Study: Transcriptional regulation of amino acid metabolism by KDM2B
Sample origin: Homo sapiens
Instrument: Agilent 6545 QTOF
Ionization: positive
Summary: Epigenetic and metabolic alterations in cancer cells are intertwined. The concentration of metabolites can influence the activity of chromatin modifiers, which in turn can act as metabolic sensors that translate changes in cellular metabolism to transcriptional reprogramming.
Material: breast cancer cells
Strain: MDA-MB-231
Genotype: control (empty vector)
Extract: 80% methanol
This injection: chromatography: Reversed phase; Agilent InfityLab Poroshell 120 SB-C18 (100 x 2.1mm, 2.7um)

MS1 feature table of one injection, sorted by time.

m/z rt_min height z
254.1014 2.77 8.1e5 1
759.2159 2.77 2.6e5 1
177.1594 2.77 2.2e5 -
292.1022 2.77 2.1e5 -
319.1124 2.78 5.4e5 1
343.0929 2.81 3.6e5 2
223.9792 2.82 7.5e5 -
107.0524 2.82 6.5e5 -
481.1044 2.82 1.5e5 1
295.0947 2.84 7.5e5 -
237.9951 2.84 1.6e5 -
288.0638 2.85 3.9e5 -
150.9685 2.86 1.0e6 -
84.9601 2.86 2.8e5 -
204.1227 2.87 4.3e5 1
362.0850 2.88 5.5e5 1
191.1385 2.91 4.7e5 -
186.0758 2.91 2.7e5 -
261.1438 2.92 9.0e5 1
177.9556 2.92 5.0e5 -
306.0804 2.92 1.7e5 -
152.0563 2.93 1.3e6 -
552.1785 2.94 2.3e5 1
313.0944 2.94 2.1e5 -
537.1670 2.96 1.4e6 1
291.0689 2.96 1.3e6 1
333.5685 2.96 7.9e5 2
559.1508 2.96 3.2e5 1
235.6337 2.96 2.9e5 2
445.1823 2.96 2.9e5 1
400.0304 2.96 2.1e5 1
307.0433 2.96 1.6e5 -
237.0863 2.96 1.6e5 -
369.0119 2.96 1.6e5 1
508.1706 2.96 1.5e5 -
160.0753 2.97 7.6e5 -
177.1020 2.97 5.3e5 -
340.1414 2.97 1.8e5 1
131.0702 2.98 2.2e5 -
203.1386 3.00 7.3e5 -
86.0969 3.00 6.8e5 -
295.1573 3.02 7.5e5 -
221.0916 3.02 6.7e5 -
276.1437 3.02 5.8e5 1
300.0836 3.02 1.8e5 -
191.9714 3.03 2.7e5 -
273.0511 3.04 1.7e5 1
296.1263 3.05 6.3e5 1
194.1172 3.05 4.6e5 1
335.0961 3.05 4.6e5 2
167.9711 3.05 4.3e5 -
337.0802 3.05 2.6e5 -
161.9810 3.05 2.6e5 -
209.1260 3.05 2.2e5 2
669.1852 3.05 1.8e5 1
176.0913 3.06 5.2e5 -
330.0587 3.06 3.2e5 -
221.1491 3.10 1.2e6 1
144.0653 3.10 9.2e5 -
162.0579 3.10 3.3e5 -
158.0809 3.10 2.5e5 -
83.0496 3.10 1.6e5 -
375.1139 3.11 4.0e5 1
542.1639 3.11 2.5e5 1
239.1056 3.15 1.4e6 1
216.0294 3.15 1.1e6 -
122.0270 3.15 6.3e5 -
148.0423 3.15 5.3e5 -
176.0372 3.15 4.8e5 -
292.9644 3.15 2.9e5 -
124.0393 3.15 1.6e5 -
189.1231 3.16 3.6e5 -
247.1281 3.17 2.4e5 -
204.1228 3.20 2.7e5 1
152.0704 3.21 2.9e5 -
269.1125 3.21 2.2e5 -
615.9703 3.21 1.8e5 -
164.0914 3.21 1.7e5 -
666.1297 3.22 3.2e5 1
188.1278 3.22 3.0e5 -
328.1491 3.22 1.6e5 1
101.0599 3.23 2.9e5 -
430.2287 3.23 2.0e5 1
333.5684 3.23 1.6e5 -
380.1109 3.24 1.6e5 1
249.1439 3.27 2.6e5 -
373.2073 3.27 1.8e5 1
204.0862 3.28 1.0e6 -
128.1067 3.29 3.1e5 -
270.1445 3.29 1.9e5 -
115.0390 3.30 3.6e5 -
240.0932 3.32 6.2e5 2
479.1799 3.32 4.2e5 1
253.1174 3.32 3.2e5 1
200.0911 3.33 5.0e5 -
263.1596 3.33 4.0e5 -
218.1018 3.33 3.1e5 -
294.1967 3.33 2.0e5 2
204.1228 3.35 4.9e5 1
189.1231 3.39 1.0e6 1
